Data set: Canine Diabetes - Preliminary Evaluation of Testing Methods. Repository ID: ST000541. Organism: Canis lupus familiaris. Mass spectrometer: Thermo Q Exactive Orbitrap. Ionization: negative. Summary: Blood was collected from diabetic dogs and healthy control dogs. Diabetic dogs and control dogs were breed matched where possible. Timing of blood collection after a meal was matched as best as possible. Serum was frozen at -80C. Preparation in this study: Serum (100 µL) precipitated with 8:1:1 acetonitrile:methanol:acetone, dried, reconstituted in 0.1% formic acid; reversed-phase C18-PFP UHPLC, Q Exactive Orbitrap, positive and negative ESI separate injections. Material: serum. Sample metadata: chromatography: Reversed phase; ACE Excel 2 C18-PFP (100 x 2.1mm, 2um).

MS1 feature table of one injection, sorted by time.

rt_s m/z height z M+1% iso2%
955 172.063 1.0e5 - - -
955 175.062 9.2e4 - - -
955 198.078 8.6e4 - - -
955 184.063 8.4e4 - - -
955 116.962 1.8e5 1 12 -
955 118.924 4.9e5 - - -
955 162.931 4.8e5 - - -
955 194.906 4.4e5 - - -
955 353.142 3.7e5 1 30 7
955 161.935 2.2e5 - - -
955 253.217 1.1e5 - - -
956 146.966 1.2e5 - - -
956 401.147 2.0e5 - - -
956 185.916 1.2e5 - - -
956 145.052 4.6e5 - - -
956 109.041 3.4e5 - - -
956 131.036 3.3e5 - - -
956 130.041 3.2e5 - - -
956 163.062 2.2e5 - - -
956 205.966 2.1e5 - - -
956 120.057 2.0e5 - - -
956 122.036 1.9e5 - - -
956 157.052 1.9e5 - - -
956 136.051 1.8e5 - - -
956 124.052 1.4e5 - - -
956 132.057 1.4e5 - - -
956 121.052 1.4e5 - - -
956 134.036 1.3e5 - - -
956 148.052 1.3e5 - - -
956 159.067 1.1e5 - - -
956 171.067 9.6e4 - - -
956 107.025 9.2e4 - - -
956 186.078 9.1e4 - - -
956 147.067 8.5e4 - - -
956 175.062 7.7e4 - - -
957 108.020 1.3e5 - - -
957 90.009 1.0e5 - - -
957 83.025 5.6e5 1 2 -
957 112.999 1.0e5 - - -
958 403.158 6.4e5 1 29 7
958 99.925 4.0e5 - - -
958 371.220 2.7e5 1 26 -
958 116.795 1.0e5 - - -
958 349.238 9.9e4 1 13 -
958 451.163 1.6e5 1 28 45
958 117.060 1.5e5 - - -
959 116.798 8.2e4 - - -
961 90.009 9.3e4 - - -
961 174.863 1.4e5 - - -
962 99.925 3.8e5 - - -
963 90.009 8.5e4 - - -
963 148.052 9.4e4 - - -
963 159.067 8.2e4 - - -
964 99.925 3.5e5 - - -
964 117.060 7.7e4 - - -
966 329.249 2.2e5 1 22 -
967 90.933 9.6e4 - - -
968 116.795 9.4e4 - - -
969 117.060 9.6e4 - - -
970 92.025 3.2e5 1 3 -
970 110.036 2.4e5 - - -
970 132.057 2.0e5 - - -
970 148.052 1.3e5 - - -
970 107.025 1.1e5 - - -
970 186.078 9.9e4 - - -
970 203.939 9.7e4 - - -
970 159.067 9.4e4 - - -
970 138.067 8.5e4 - - -
970 123.056 8.4e4 - - -
970 147.067 8.1e4 - - -
970 172.063 7.6e4 - - -
970 205.937 7.4e4 - - -
971 90.009 9.5e4 - - -
971 104.025 8.8e4 - - -
971 83.025 5.1e5 - - -
972 99.925 4.0e5 - - -
972 80.974 9.3e4 - - -
972 118.924 5.8e5 - - -
972 427.163 3.7e5 1 23 43
972 473.282 1.7e5 1 33 -
972 693.412 1.6e5 1 47 9
973 102.932 3.4e5 - - -
973 347.220 2.4e5 - - -
973 140.986 2.3e5 - - -
973 661.398 1.7e5 1 45 45
973 377.163 1.3e5 - - -
973 98.939 3.5e5 - - -
973 398.132 1.9e5 1 33 38
973 415.207 9.1e4 1 15 -
973 107.036 6.5e5 1 4 -
973 109.041 4.8e5 - - -
973 131.036 4.5e5 - - -
973 130.041 4.2e5 - - -
973 163.062 3.4e5 - - -
973 122.036 3.3e5 - - -
973 136.051 2.8e5 - - -
973 132.057 2.7e5 - - -
973 159.939 2.6e5 - - -
973 157.052 2.6e5 - - -
973 148.052 2.1e5 - - -
973 123.902 2.1e5 - - -
973 121.052 1.9e5 - - -
973 134.036 1.9e5 - - -
973 108.020 1.8e5 - - -
973 133.052 1.7e5 - - -
973 124.052 1.7e5 - - -
973 171.067 1.5e5 - - -
973 186.078 1.5e5 - - -
973 159.067 1.4e5 - - -
973 125.900 1.3e5 - - -
973 149.046 1.3e5 - - -
973 175.062 1.2e5 - - -
973 172.063 1.2e5 - - -
973 147.067 1.1e5 - - -
973 107.025 9.6e4 - - -
973 198.078 9.2e4 - - -
973 155.036 8.8e4 - - -
973 123.056 8.8e4 - - -
973 150.067 8.2e4 - - -
973 202.073 8.0e4 - - -
973 187.062 7.7e4 - - -
973 184.063 7.5e4 - - -
973 99.925 4.2e5 - - -
973 142.929 4.9e5 - - -
973 325.238 2.4e5 - - -
973 113.926 8.7e4 - - -
973 642.395 8.1e4 - - -
975 116.961 1.5e5 - - -
976 116.964 1.5e5 - - -
977 98.939 2.1e5 - - -
977 117.061 1.1e5 - - -
977 159.067 1.0e5 - - -
977 147.067 8.1e4 - - -
977 445.332 8.6e4 - - -
978 116.896 1.6e5 - - -
978 83.025 5.7e5 - - -
978 92.025 3.8e5 - - -
978 90.009 1.0e5 - - -
978 104.025 8.7e4 - - -
978 605.405 2.4e5 1 42 -
981 116.894 1.3e5 1 14 -
981 116.795 8.2e4 - - -
982 112.999 8.6e4 - - -
983 145.052 3.5e5 1 8 -
983 109.041 3.3e5 - - -
983 122.036 1.7e5 - - -
983 132.057 1.7e5 - - -
983 163.062 1.6e5 - - -
983 157.052 1.6e5 - - -
983 118.041 1.2e5 - - -
983 134.036 1.2e5 - - -
983 205.966 1.2e5 - - -
983 148.052 1.1e5 - - -
983 159.067 9.7e4 - - -
983 171.067 9.3e4 - - -
983 186.078 9.0e4 - - -
983 107.025 7.7e4 - - -
983 98.939 1.9e5 - - -
985 148.052 9.2e4 - - -
985 90.009 1.2e5 - - -
985 205.937 8.8e4 - - -
985 104.025 8.1e4 - - -
986 116.962 1.4e5 - - -
987 722.460 8.8e4 1 46 -
987 90.009 8.3e4 - - -
987 104.025 8.3e4 - - -
988 99.925 3.0e5 - - -
988 329.249 1.4e5 1 26 -
989 116.962 1.4e5 - - -
989 116.795 9.7e4 - - -
989 876.576 2.3e5 - - -
989 853.576 1.4e5 - - -
989 117.060 1.3e5 1 7 -
990 116.895 1.4e5 - - -
990 203.939 1.4e5 - - -
990 148.052 1.2e5 - - -
990 766.539 8.2e4 - - -
991 83.025 5.5e5 - - -
991 92.025 3.7e5 - - -
991 104.025 9.5e4 - - -
991 90.009 9.4e4 - - -
992 852.570 4.0e5 - - -
992 145.052 3.4e5 1 7 -
992 120.057 2.4e5 - - -
992 122.036 1.7e5 - - -
992 132.057 1.7e5 - - -
992 136.051 1.5e5 - - -
992 134.036 1.3e5 - - -
992 171.067 1.1e5 - - -
992 121.052 1.1e5 - - -
992 147.067 1.0e5 - - -
992 159.067 9.4e4 - - -
992 142.041 8.2e4 - - -
992 186.078 7.6e4 - - -
992 116.894 1.5e5 - - -
993 99.925 2.9e5 - - -
994 879.595 3.5e5 - - -
994 90.009 1.1e5 - - -
994 305.248 1.2e5 1 24 -
994 99.925 3.2e5 - - -
